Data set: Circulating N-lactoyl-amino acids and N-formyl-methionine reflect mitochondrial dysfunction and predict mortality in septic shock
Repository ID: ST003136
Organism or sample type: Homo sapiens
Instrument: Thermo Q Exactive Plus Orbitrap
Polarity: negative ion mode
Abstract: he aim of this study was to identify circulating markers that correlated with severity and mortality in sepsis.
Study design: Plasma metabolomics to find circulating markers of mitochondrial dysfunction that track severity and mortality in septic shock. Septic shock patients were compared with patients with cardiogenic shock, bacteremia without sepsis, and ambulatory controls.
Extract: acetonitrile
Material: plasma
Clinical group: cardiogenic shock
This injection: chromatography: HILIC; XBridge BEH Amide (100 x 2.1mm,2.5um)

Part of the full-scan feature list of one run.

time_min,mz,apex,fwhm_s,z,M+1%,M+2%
2.31,194.036,5.1e4,6,-,-,-
2.31,502.292,3.7e4,19,-,-,-
2.31,194.997,3.6e4,11,-,-,-
2.31,554.392,3.6e4,23,-,-,-
2.33,167.046,2.0e5,12,-,-,-
2.33,167.083,1.9e5,17,-,-,-
2.33,239.079,1.1e5,12,-,-,-
2.33,377.161,8.1e4,13,-,-,-
2.33,174.044,7.4e4,15,-,-,-
2.33,475.328,6.7e4,10,-,-,-
2.33,436.284,4.4e4,19,-,-,-
2.33,195.139,4.1e4,17,-,-,-
2.33,596.357,3.7e4,12,-,-,-
2.33,183.027,3.7e4,15,-,-,-
2.33,140.072,3.5e4,16,-,-,-
2.35,357.207,4.8e5,24,1,25,-
2.35,580.326,1.1e5,29,-,-,-
2.35,199.109,9.9e4,11,-,-,-
2.35,223.134,8.0e4,22,-,-,-
2.35,105.038,6.8e4,18,-,-,-
2.35,669.389,6.2e4,12,-,-,-
2.35,636.350,5.2e4,18,-,-,-
2.35,393.184,5.1e4,11,-,-,-
2.35,576.331,4.5e4,24,-,-,-
2.35,183.139,4.4e4,33,-,-,-
2.35,279.055,3.5e4,11,-,-,-
2.35,125.047,3.3e4,7,-,-,-
2.37,150.056,6.5e5,20,-,-,-
2.37,480.310,3.4e5,24,1,28,-
2.37,481.046,3.0e5,32,1,27,67
2.37,500.279,2.8e5,18,1,37,-
2.37,552.331,1.9e5,25,-,-,-
2.37,524.279,1.8e5,16,1,31,-
2.37,540.331,1.8e5,25,1,33,-
2.37,275.056,1.5e5,11,-,-,-
2.37,530.302,1.1e5,13,-,-,-
2.37,477.282,1.1e5,25,-,-,-
2.37,510.073,9.2e4,25,1,26,55
2.37,409.236,8.1e4,19,-,-,-
2.37,237.125,7.6e4,12,-,-,-
2.37,85.066,5.7e4,20,-,-,-
2.37,539.338,5.4e4,25,-,-,-
2.37,241.108,4.5e4,18,-,-,-
2.37,148.077,4.2e4,20,-,-,-
2.37,243.018,4.1e4,12,-,-,-
2.37,532.299,4.0e4,11,-,-,-
2.37,228.161,3.9e4,13,-,-,-
2.37,84.029,3.1e4,28,-,-,-
2.39,557.329,1.2e5,30,-,-,-
2.39,193.035,8.6e4,29,-,-,-
2.39,265.075,4.9e4,89,-,-,-
2.39,277.053,4.9e4,11,-,-,-
2.39,160.041,3.5e4,14,-,-,-
2.39,485.041,3.3e4,16,-,-,-
2.39,302.074,3.2e4,10,-,-,-
2.41,478.295,1.9e5,21,1,26,-
2.41,181.054,4.0e4,10,-,-,-
2.43,156.991,2.7e5,108,-,-,-
2.43,113.024,2.4e5,12,-,-,-
2.43,540.366,7.3e4,24,-,-,-
2.43,146.966,5.3e4,7,-,-,-
2.43,279.024,3.1e4,5,-,-,-
2.45,526.315,1.4e5,24,1,30,-
2.45,578.246,9.5e4,29,-,-,-
2.49,263.044,2.4e5,8,-,-,-
2.49,96.970,1.5e5,6,-,-,-
2.49,145.014,8.2e4,25,-,-,-
2.51,476.278,3.8e5,23,-,-,-
2.51,265.041,8.0e4,8,-,-,-
2.51,187.024,4.8e4,8,-,-,-
2.51,256.059,4.6e4,14,-,-,-
2.51,224.057,4.3e4,7,-,-,-
2.51,199.062,4.1e4,11,-,-,-
2.51,153.019,3.8e4,22,-,-,-
2.53,145.051,5.6e5,10,-,-,-
2.53,175.985,4.6e5,9,-,-,-
2.53,452.279,3.2e5,21,1,28,-
2.53,166.051,2.2e5,15,-,-,-
2.53,255.631,2.0e5,9,2,52,-
2.53,510.253,1.8e5,9,1,35,-
2.53,657.332,1.6e5,10,1,39,-
2.53,169.123,1.6e5,23,-,-,-
2.53,141.019,1.4e5,10,-,-,-
2.53,248.093,6.1e4,10,-,-,-
2.53,185.013,4.8e4,14,-,-,-
2.53,213.071,4.3e4,14,-,-,-
2.53,173.046,4.3e4,22,-,-,-
2.55,192.067,7.2e5,12,1,13,-
2.55,236.093,6.6e5,10,1,12,-
2.55,227.068,2.9e5,9,-,-,-
2.55,213.086,2.4e5,6,2,21,-
2.55,184.000,1.9e5,9,-,-,-
2.55,265.108,1.8e5,11,-,-,-
2.55,343.140,1.8e5,14,-,-,-
2.55,469.227,1.8e5,10,1,26,-
2.55,199.098,1.7e5,12,-,-,-
2.55,176.072,1.5e5,9,-,-,-
2.55,71.050,1.3e5,32,-,-,-
2.55,327.155,1.3e5,9,-,-,-
2.55,175.098,1.1e5,21,-,-,-
2.55,513.276,1.1e5,12,2,49,-
2.55,512.270,1.0e5,11,-,-,-
2.55,277.156,9.2e4,14,-,-,-
2.55,181.051,8.2e4,17,-,-,-
2.55,287.089,7.4e4,9,-,-,-
2.55,147.066,7.2e4,10,-,-,-
2.55,190.051,7.1e4,14,-,-,-
2.55,179.035,6.9e4,16,-,-,-
2.55,152.072,6.7e4,15,-,-,-
2.55,375.145,6.5e4,7,-,-,-
2.55,465.322,6.5e4,11,-,-,-
2.55,166.039,6.1e4,9,-,-,-
2.55,140.010,5.9e4,9,-,-,-
2.55,182.032,5.9e4,17,-,-,-
2.55,319.140,5.8e4,12,-,-,-
2.55,567.264,5.7e4,17,-,-,-
2.55,247.059,5.3e4,7,-,-,-
2.55,198.992,5.3e4,20,-,-,-
2.55,186.077,5.2e4,14,-,-,-
2.55,359.223,5.2e4,21,-,-,-
2.55,255.621,4.4e4,6,-,-,-
2.55,128.072,4.3e4,8,-,-,-
2.55,368.190,4.2e4,6,-,-,-
2.55,177.980,4.0e4,6,-,-,-
2.55,485.059,4.0e4,10,-,-,-
2.57,209.046,6.0e5,12,1,10,-
2.57,195.066,4.1e5,10,-,-,-
2.57,76.970,4.0e5,11,-,-,-
2.57,103.015,3.4e5,9,-,-,-
2.57,218.031,3.2e5,15,-,-,-
2.57,389.092,2.2e5,10,1,22,-
2.57,88.004,1.9e5,10,-,-,-
2.57,121.066,1.8e5,7,-,-,-
2.57,330.114,1.7e5,9,-,-,-
2.57,296.617,1.7e5,10,-,-,-
2.57,224.062,1.7e5,10,-,-,-
2.57,421.206,1.7e5,10,1,35,-
2.57,97.030,1.6e5,15,-,-,-
2.57,261.613,1.3e5,10,-,-,-
2.57,202.055,1.2e5,12,-,-,-
2.57,163.040,1.2e5,14,-,-,-
2.57,341.124,1.2e5,11,-,-,-
2.57,174.955,1.2e5,9,-,-,-
2.57,157.051,1.2e5,15,-,-,-
2.57,181.087,8.4e4,11,-,-,-
2.57,195.115,8.1e4,11,-,-,-
2.57,149.082,7.9e4,7,-,-,-
2.57,166.984,7.8e4,14,-,-,-
2.57,169.087,7.7e4,15,-,-,-
2.57,185.082,7.7e4,11,-,-,-
2.57,323.125,7.6e4,9,-,-,-
2.57,225.077,7.5e4,9,-,-,-
2.57,254.961,7.4e4,9,-,-,-
2.57,187.055,7.3e4,15,-,-,-
2.57,132.082,7.2e4,5,-,-,-
2.57,232.925,7.1e4,5,-,-,-
2.57,251.055,6.9e4,11,-,-,-
2.57,200.986,6.8e4,11,-,-,-
2.57,309.207,6.2e4,16,-,-,-
2.57,116.051,6.1e4,9,-,-,-
2.57,197.093,6.0e4,16,-,-,-
2.57,289.003,5.9e4,21,-,-,-
2.57,137.072,5.6e4,12,-,-,-
2.57,269.140,5.6e4,10,-,-,-
2.57,187.061,5.4e4,15,-,-,-
2.57,120.017,5.4e4,11,-,-,-
2.57,235.118,5.2e4,5,-,-,-
2.57,128.010,4.8e4,12,-,-,-
2.57,163.044,4.8e4,10,-,-,-
2.57,246.982,4.4e4,17,-,-,-
2.57,156.001,4.1e4,56,-,-,-
2.57,319.191,4.0e4,9,-,-,-
2.57,241.218,3.8e4,73,-,-,-
2.57,325.184,3.8e4,11,-,-,-
2.57,133.014,3.7e4,16,-,-,-
2.57,242.104,3.7e4,12,-,-,-
2.57,163.018,3.6e4,7,-,-,-
2.57,186.114,3.6e4,10,-,-,-
2.57,141.056,3.3e4,11,-,-,-
2.57,223.020,3.2e4,9,-,-,-
2.59,295.112,7.0e5,10,2,27,-
2.59,230.013,6.7e5,11,1,10,-
2.59,289.618,6.3e5,10,2,37,-
2.59,471.242,5.3e5,12,1,32,-
2.59,127.999,3.1e5,15,-,-,-
2.59,259.028,3.1e5,11,-,-,-
2.59,357.183,3.0e5,10,2,49,-
2.59,202.109,2.9e5,14,-,-,-
2.59,196.994,2.7e5,10,-,-,-
2.59,154.947,2.3e5,10,-,-,-
2.59,315.042,2.0e5,28,-,-,-
2.59,99.007,1.9e5,19,-,-,-
2.59,565.248,1.8e5,12,-,-,-
2.59,253.108,1.8e5,10,-,-,-
2.59,203.129,1.6e5,15,-,-,-
2.59,176.984,1.6e5,12,-,-,-
2.59,189.113,1.6e5,12,-,-,-
2.59,95.980,1.5e5,10,-,-,-
2.59,173.958,1.5e5,10,-,-,-
2.59,119.050,1.4e5,10,-,-,-
2.59,170.082,1.3e5,12,-,-,-
2.59,262.621,1.3e5,10,-,-,-
2.59,117.929,1.3e5,15,-,-,-
2.59,106.059,1.1e5,12,-,-,-
2.59,181.010,1.1e5,12,-,-,-
2.59,158.950,1.0e5,10,-,-,-
2.59,96.978,9.5e4,10,-,-,-
2.59,433.281,9.4e4,11,-,-,-
2.59,275.104,9.3e4,14,-,-,-
2.59,161.082,9.0e4,19,-,-,-
2.59,232.979,8.7e4,10,-,-,-
2.59,278.990,8.2e4,7,-,-,-
2.59,284.268,8.1e4,12,-,-,-
2.59,114.934,7.6e4,14,-,-,-
2.59,301.156,7.3e4,15,-,-,-
2.59,444.276,7.3e4,15,-,-,-
2.59,108.022,7.2e4,15,-,-,-
2.59,317.124,7.1e4,12,-,-,-
2.59,595.386,6.3e4,15,-,-,-
2.59,114.056,6.1e4,17,-,-,-
2.59,139.007,5.6e4,12,-,-,-
2.59,167.108,5.2e4,27,-,-,-
2.59,79.957,5.2e4,7,-,-,-
2.59,96.960,5.2e4,7,-,-,-
2.59,184.062,5.2e4,7,-,-,-
2.59,498.290,5.1e4,7,-,-,-
2.59,158.082,4.8e4,11,-,-,-
2.59,495.026,4.8e4,5,-,-,-
2.59,526.068,4.8e4,20,-,-,-
2.59,311.169,4.6e4,7,-,-,-
2.59,270.131,4.4e4,7,-,-,-
2.59,505.339,4.2e4,10,-,-,-
2.59,185.046,4.1e4,16,-,-,-
2.59,261.044,3.8e4,16,-,-,-
2.59,323.019,3.8e4,7,-,-,-
2.59,172.062,3.8e4,10,-,-,-
2.59,241.087,3.7e4,5,-,-,-
2.59,563.177,3.6e4,12,-,-,-
2.59,112.015,3.5e4,26,-,-,-
2.62,210.067,7.7e5,11,-,-,-
2.62,149.028,7.2e5,15,1,9,-
2.62,331.176,5.7e5,14,1,18,-
2.62,499.292,5.0e5,14,1,29,-
2.62,113.024,4.2e5,10,-,-,-
2.62,87.036,2.5e5,12,-,-,-
2.62,112.004,2.5e5,10,-,-,-
2.62,293.176,2.2e5,16,1,21,-
2.62,503.323,2.1e5,26,1,39,-
2.62,530.310,2.0e5,19,1,32,-
2.62,253.615,1.9e5,9,2,22,-
2.62,497.276,1.9e5,14,-,-,-
2.62,507.224,1.8e5,14,-,-,-
2.62,470.289,1.8e5,19,1,43,96
2.62,336.160,1.5e5,10,2,49,-
2.62,265.144,1.5e5,10,-,-,-
2.62,285.207,1.5e5,14,-,-,-
2.62,115.944,1.4e5,9,-,-,-
2.62,180.034,1.3e5,12,-,-,-
2.62,90.047,1.3e5,9,-,-,-
2.62,363.165,1.3e5,10,2,39,-
2.62,214.145,1.2e5,11,-,-,-
2.62,179.071,1.2e5,10,-,-,-
2.62,164.035,1.1e5,16,-,-,-
2.62,506.349,1.0e5,15,-,-,-
2.62,521.276,9.9e4,12,-,-,-
2.62,179.038,9.8e4,53,-,-,-
2.62,407.281,9.6e4,10,-,-,-
2.62,201.113,9.0e4,14,-,-,-
2.62,600.229,9.0e4,11,-,-,-
2.62,460.292,8.6e4,14,-,-,-
2.62,316.167,7.4e4,11,-,-,-
2.62,159.066,7.3e4,15,-,-,-
2.62,154.051,7.1e4,14,-,-,-
2.62,337.168,7.0e4,9,-,-,-
2.62,448.623,6.9e4,12,-,-,-
2.62,536.266,6.7e4,10,-,-,-
2.62,187.098,6.7e4,19,-,-,-
2.62,572.326,6.3e4,12,-,-,-
2.62,158.046,6.3e4,14,-,-,-
2.62,344.157,6.3e4,9,-,-,-
2.62,100.988,6.3e4,15,-,-,-
2.62,134.973,6.3e4,14,-,-,-
2.62,517.238,6.3e4,17,-,-,-
2.62,227.093,6.2e4,16,-,-,-
2.62,413.218,6.0e4,12,-,-,-
2.62,483.296,6.0e4,15,-,-,-
2.62,112.079,5.8e4,11,-,-,-
2.62,87.020,5.5e4,9,-,-,-
2.62,897.621,5.5e4,14,-,-,-
2.62,326.147,5.3e4,7,-,-,-
2.62,483.062,5.1e4,27,-,-,-
2.62,172.098,5.1e4,14,-,-,-
2.62,343.213,5.0e4,7,-,-,-
2.62,123.045,5.0e4,22,-,-,-
2.62,297.171,4.8e4,31,-,-,-
2.62,253.218,4.5e4,14,-,-,-
2.62,164.978,4.5e4,11,-,-,-
2.62,253.135,4.2e4,23,-,-,-
2.62,263.150,3.9e4,7,-,-,-
2.64,245.093,3.6e5,12,1,16,-
2.64,197.068,2.5e5,14,-,-,-
2.64,570.342,1.9e5,25,1,25,-
2.64,118.041,1.8e5,20,-,-,-
2.64,405.265,1.7e5,15,1,28,-
2.64,122.976,9.9e4,26,-,-,-
2.64,143.035,9.9e4,15,-,-,-
2.64,283.192,9.7e4,15,-,-,-
2.64,263.628,8.1e4,9,-,-,-
2.64,356.176,7.8e4,9,-,-,-
2.64,199.007,7.3e4,16,-,-,-
2.64,447.990,6.1e4,9,-,-,-
2.64,596.288,6.0e4,20,-,-,-
2.64,154.062,5.8e4,24,-,-,-
2.64,329.161,5.5e4,7,-,-,-
2.64,290.104,5.5e4,11,-,-,-
2.64,223.098,5.4e4,25,-,-,-
2.64,296.109,5.0e4,7,-,-,-
2.64,183.061,4.0e4,16,-,-,-
2.64,219.124,3.9e4,16,-,-,-
2.64,215.092,3.8e4,16,-,-,-
2.66,84.009,2.3e5,44,-,-,-
2.66,92.023,2.1e5,14,-,-,-
2.66,131.035,1.9e5,20,-,-,-
2.66,117.051,1.0e5,5,-,-,-
2.66,261.088,6.9e4,7,-,-,-
2.66,167.035,6.7e4,20,-,-,-
2.66,216.034,6.7e4,11,-,-,-
2.66,116.063,5.6e4,11,-,-,-
2.66,89.043,4.2e4,9,-,-,-
2.68,446.291,4.5e5,14,1,29,-
2.68,137.036,1.6e5,12,-,-,-
2.68,226.062,1.4e5,12,-,-,-
2.68,117.051,1.2e5,6,-,-,-
2.68,208.062,1.0e5,17,-,-,-
2.68,210.044,9.8e4,10,-,-,-
2.68,190.994,9.3e4,27,-,-,-
2.68,171.066,9.2e4,17,-,-,-
2.68,149.045,9.2e4,15,-,-,-
2.68,136.052,8.9e4,21,-,-,-
2.68,161.056,8.4e4,15,-,-,-
2.68,164.002,7.8e4,21,-,-,-
2.68,105.019,6.7e4,15,-,-,-
2.68,100.986,5.4e4,33,-,-,-
2.68,566.251,5.3e4,16,-,-,-
2.68,533.322,4.6e4,12,-,-,-
2.68,132.020,3.4e4,31,-,-,-
2.70,197.032,3.0e5,14,-,-,-
2.70,86.983,2.2e5,9,-,-,-
2.70,219.037,1.7e5,9,-,-,-
2.70,90.048,1.3e5,9,-,-,-
2.70,215.015,1.2e5,10,-,-,-
2.70,89.991,1.1e5,9,-,-,-
2.70,117.098,1.0e5,14,-,-,-
2.70,173.039,8.8e4,10,-,-,-
2.70,222.041,7.7e4,9,-,-,-
2.70,265.119,5.3e4,10,-,-,-
2.72,143.108,6.2e5,24,-,-,-
2.72,269.151,4.6e5,17,1,15,-
2.72,165.092,3.4e5,22,1,15,-
2.72,213.017,3.3e5,12,-,-,-
2.72,87.012,2.7e5,11,-,-,-
2.72,484.284,1.8e5,14,1,25,27
2.72,90.022,1.4e5,14,-,-,-
2.72,98.967,8.3e4,7,-,-,-
2.72,165.078,7.2e4,12,-,-,-
2.72,87.000,7.1e4,15,-,-,-
2.72,221.035,6.0e4,9,-,-,-
2.72,151.997,4.4e4,21,-,-,-
2.72,194.004,4.3e4,14,-,-,-
2.72,548.232,4.2e4,11,-,-,-
2.72,184.986,3.1e4,17,-,-,-
2.74,128.035,6.3e5,6,1,7,-
2.74,127.001,1.8e5,30,-,-,-
2.74,96.970,1.6e5,11,-,-,-
2.74,117.051,1.4e5,15,-,-,-
2.74,119.060,1.3e5,24,-,-,-
2.74,90.016,1.3e5,10,-,-,-
2.74,140.047,1.3e5,12,-,-,-
2.74,99.045,7.5e4,36,-,-,-
2.74,558.305,7.3e4,17,-,-,-
2.74,345.094,7.1e4,11,-,-,-
2.74,706.392,5.0e4,10,-,-,-
2.74,215.990,4.8e4,12,-,-,-
2.74,148.983,3.8e4,14,-,-,-
2.74,119.062,3.7e4,15,-,-,-
2.76,197.007,4.8e5,17,1,8,-
2.76,221.067,4.4e5,15,1,10,-
2.76,511.303,2.7e5,17,1,29,-
2.76,169.012,2.5e5,26,-,-,-
2.76,125.036,2.4e5,11,-,-,-
2.76,197.022,1.8e5,10,-,-,-
2.76,167.066,1.5e5,17,-,-,-
2.76,86.970,1.0e5,25,-,-,-
2.76,203.027,1.0e5,16,-,-,-
2.76,199.019,7.4e4,10,-,-,-
2.76,203.042,7.0e4,10,-,-,-
2.76,265.057,4.0e4,7,-,-,-
2.76,398.104,3.5e4,10,-,-,-
2.76,295.808,3.2e4,27,-,-,-
2.78,257.078,6.4e5,12,1,12,-
